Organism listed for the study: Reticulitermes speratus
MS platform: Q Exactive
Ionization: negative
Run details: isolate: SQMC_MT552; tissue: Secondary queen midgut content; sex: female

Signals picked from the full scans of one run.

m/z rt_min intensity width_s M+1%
482.7881 53.27 1.3e5 8 14
349.8669 53.27 1.2e5 8 -
453.7858 53.27 8.2e4 8 -
326.8297 53.27 6.8e4 8 -
335.8619 53.27 6.3e4 16 -
350.9104 53.27 5.9e4 10 -
334.8635 53.27 5.8e4 8 -
305.8606 53.27 5.7e4 10 -
324.8459 53.27 4.9e4 8 -
494.7888 53.27 4.9e4 10 -
340.8540 53.27 4.7e4 12 -
521.7720 53.27 4.6e4 10 -
455.7864 53.27 4.4e4 12 -
395.9078 53.27 4.3e4 12 -
375.8429 53.27 4.2e4 17 -
404.8459 53.27 4.1e4 8 -
470.9338 53.27 4.1e4 8 -
428.8869 53.27 4.0e4 12 -
340.8356 53.27 3.8e4 8 -
336.8586 53.57 4.3e5 8 -
453.7861 53.57 7.9e4 8 -
350.9106 53.57 7.7e4 10 -
326.8298 53.57 6.9e4 8 -
484.7886 53.57 6.2e4 8 -
334.8633 53.57 6.0e4 8 -
404.8457 53.57 4.7e4 14 -
537.7477 53.57 3.8e4 12 -
336.8585 53.87 3.5e5 8 -
482.7883 53.87 9.8e4 8 -
349.8671 53.87 8.2e4 10 -
350.9107 53.87 6.7e4 8 -
453.7860 53.87 6.7e4 10 15
494.7892 53.87 5.4e4 12 -
326.8299 53.87 5.2e4 12 -
334.8634 53.87 4.5e4 10 -
521.7727 53.87 4.0e4 10 -
382.8819 53.87 3.8e4 8 -
537.7474 53.87 3.5e4 10 -
339.1995 53.98 5.6e4 659 -
482.7883 54.19 4.5e4 12 -
484.7887 54.19 4.0e4 12 -
652.3130 54.44 5.1e4 17 -
325.1841 54.66 7.8e4 694 -
336.8585 54.78 2.5e5 10 -
349.8670 54.78 8.7e4 10 -
482.7881 54.78 6.3e4 8 -
350.9104 54.78 4.3e4 10 -
326.8297 54.78 4.3e4 10 -
521.7728 54.78 4.2e4 10 -
297.8270 54.78 4.1e4 81 -
482.7881 55.10 7.7e4 12 21
350.9106 55.10 6.8e4 10 -
340.8537 55.10 4.6e4 14 -
512.8347 55.13 5.6e4 20 -
566.7704 55.38 4.1e4 63 -
395.9079 55.51 4.4e4 48 -
330.9997 55.54 6.4e4 661 -
234.1576 55.90 5.8e4 291 -
482.7887 55.93 5.1e4 21 -
349.8672 56.18 6.7e4 69 -
611.7167 56.18 3.8e4 49 -
498.7833 56.22 4.3e5 342 -
484.7889 56.25 4.4e4 23 -
307.8558 56.28 4.0e5 303 -
494.7892 56.28 8.3e4 36 -
453.7857 56.28 8.0e4 13 -
350.9103 56.28 6.4e4 17 -
586.8540 56.28 5.7e4 100 -
305.8605 56.28 5.5e4 104 -
482.7885 56.28 5.0e4 15 -
322.0012 56.28 5.0e4 270 24
232.9311 56.28 4.2e4 65 -
429.0092 56.28 3.8e4 21 -
362.8751 56.33 5.0e4 51 -
474.9824 56.39 9.0e4 1632 -
424.9861 56.39 5.0e4 372 -
524.9791 56.39 4.6e4 918 -
368.0066 56.54 6.0e4 270 -
307.8978 56.54 4.3e4 59 -
494.0492 56.57 8.1e4 342 -
338.0489 56.57 4.5e4 279 -
359.9735 56.61 3.2e5 395 -
299.9189 56.61 6.5e4 354 -
313.9681 56.65 2.4e5 395 -
367.9074 56.65 5.1e4 22 -
371.9982 56.79 3.6e4 86 -
432.8197 56.94 4.8e4 97 -
306.8590 57.05 4.6e4 150 -
452.0413 57.05 4.1e4 90 -
440.9237 57.08 1.4e5 320 -
241.9461 57.08 5.3e4 320 -
479.7413 57.08 3.7e4 161 -
524.8847 57.19 5.0e4 201 -
236.9293 57.19 4.9e4 158 -
532.2876 57.19 4.8e4 163 -
496.7880 57.23 1.1e5 320 -
315.9647 57.23 9.0e4 321 -
441.9315 57.23 3.9e4 13 -
661.7101 57.27 5.8e4 191 -
273.9183 57.27 5.0e4 234 -
386.9923 57.41 6.5e4 344 -
324.8457 57.53 3.6e4 63 -
264.0301 57.57 8.5e4 295 -
398.8768 57.57 6.9e4 281 -
370.0019 57.60 8.3e5 395 15
323.9967 57.60 6.4e5 379 -
504.0781 57.60 2.6e5 344 -
349.9448 57.60 1.0e5 410 -
452.0025 57.60 8.8e4 372 -
489.2826 57.60 5.9e4 11 -
453.9996 57.60 4.0e4 130 -
658.7131 57.64 9.8e4 279 27
508.9105 57.64 4.8e4 126 -
383.8803 57.72 4.0e4 152 -
319.9234 57.72 3.8e4 37 -
309.8561 57.80 6.7e4 336 -
463.7671 57.80 4.9e4 185 -
299.9604 57.83 4.8e4 234 -
384.0541 57.87 3.5e5 396 -
543.7805 57.87 1.2e5 178 -
403.8483 57.87 3.9e4 26 -
355.1008 57.87 3.6e4 114 -
242.1758 57.91 7.4e4 578 -
261.8923 57.91 5.9e4 317 -
420.8406 57.95 7.3e4 314 -
641.7941 57.95 5.4e4 40 -
572.8867 57.95 3.9e4 55 -
271.9213 58.10 1.1e5 320 -
315.8926 58.10 5.7e4 268 -
375.8428 58.10 4.0e4 39 -
297.1528 58.10 4.0e4 99 -
497.7866 58.14 7.6e4 191 -
252.9161 58.14 6.4e4 273 -
520.2149 58.14 4.6e4 80 -
544.8065 58.14 3.8e4 151 -
380.9963 58.19 1.1e5 1030 -
502.7787 58.23 1.3e5 193 -
303.9392 58.23 6.0e4 352 -
231.9312 58.26 3.3e5 444 -
515.7859 58.26 4.9e4 87 -
249.9779 58.30 1.2e6 411 -
235.9257 58.30 7.5e5 445 -
615.7107 58.30 1.0e5 229 -
455.7862 58.30 5.2e4 250 -
342.8244 58.30 3.9e4 103 -
281.9499 58.34 3.0e5 377 -
558.8350 58.34 2.1e5 215 -
571.8846 58.34 1.7e5 219 -
266.9683 58.34 9.5e4 375 -
467.7847 58.41 1.0e5 210 -
340.9867 58.41 5.8e4 70 -
342.0071 58.45 1.7e5 395 -
462.0314 58.49 2.4e5 346 28
436.8143 58.49 7.5e4 273 -
263.8894 58.49 3.7e4 231 -
499.7854 58.53 7.5e4 273 -
352.8533 58.56 4.0e5 381 -
518.2357 58.56 2.5e5 217 -
299.0019 58.56 1.9e5 897 -
509.2096 58.56 4.8e4 48 -
498.1785 58.56 4.0e4 89 -
501.7850 58.60 5.5e4 150 -
569.8896 58.60 3.9e4 128 -
508.2068 58.68 1.3e5 150 -
537.7674 58.68 1.1e5 174 -
374.0252 58.68 8.7e4 375 -
483.9787 58.68 5.5e4 219 -
437.9891 58.68 4.9e4 320 -
510.2041 58.68 4.6e4 132 -
305.9363 58.68 4.4e4 139 -
637.7036 58.68 3.7e4 96 -
239.9490 58.72 1.5e5 344 -
317.9264 58.72 9.1e4 288 -
505.0800 58.72 7.2e4 154 -
362.9111 58.72 5.3e4 80 -
582.7448 58.72 5.2e4 55 -
652.3119 58.72 5.2e4 27 -
331.9786 58.72 4.0e4 37 -
293.1760 58.72 3.6e4 84 -
660.7083 58.80 2.7e5 262 -
553.7414 58.80 1.4e5 197 -
360.9756 58.80 4.3e4 152 -
317.9652 58.80 4.0e4 199 -
361.9703 58.84 1.3e5 347 -
416.8459 58.84 4.7e4 183 -
342.8542 58.84 3.6e4 25 -
350.8578 58.87 7.1e4 152 -
324.9988 58.91 6.6e4 229 -
557.8326 58.95 1.0e6 231 -
469.7801 58.95 4.9e5 219 15
555.8373 58.95 2.2e5 219 -
366.9051 58.95 1.7e5 344 -
511.7912 58.95 1.0e5 199 -
483.8321 58.95 9.1e4 199 -
363.9555 58.95 7.8e4 183 -
390.8697 58.95 5.5e4 70 -
395.7800 58.95 4.4e4 110 -
744.6697 58.95 3.9e4 121 -
233.9302 58.99 7.0e4 346 -
348.8589 59.03 1.1e5 293 -
250.9816 59.03 1.1e5 303 -
338.8585 59.03 9.8e4 321 -
553.8386 59.03 9.4e4 159 -
621.7292 59.03 3.5e4 94 -
496.0466 59.06 3.7e4 16 -
613.7159 59.10 4.0e4 121 -
385.0566 59.13 6.2e4 320 -
247.9825 59.17 9.0e4 279 -
500.7837 59.21 3.2e5 212 -
351.9415 59.25 7.0e4 354 -
617.7114 59.25 4.6e4 146 -
559.8367 59.29 6.1e4 180 -
465.7859 59.33 5.2e4 87 -
327.9553 59.37 2.0e5 344 -
656.7144 59.37 7.9e4 150 -
225.8968 59.37 7.4e4 310 -
519.2384 59.40 7.0e4 195 -
631.8515 59.40 4.7e4 123 -
486.7704 59.44 3.7e4 219 -
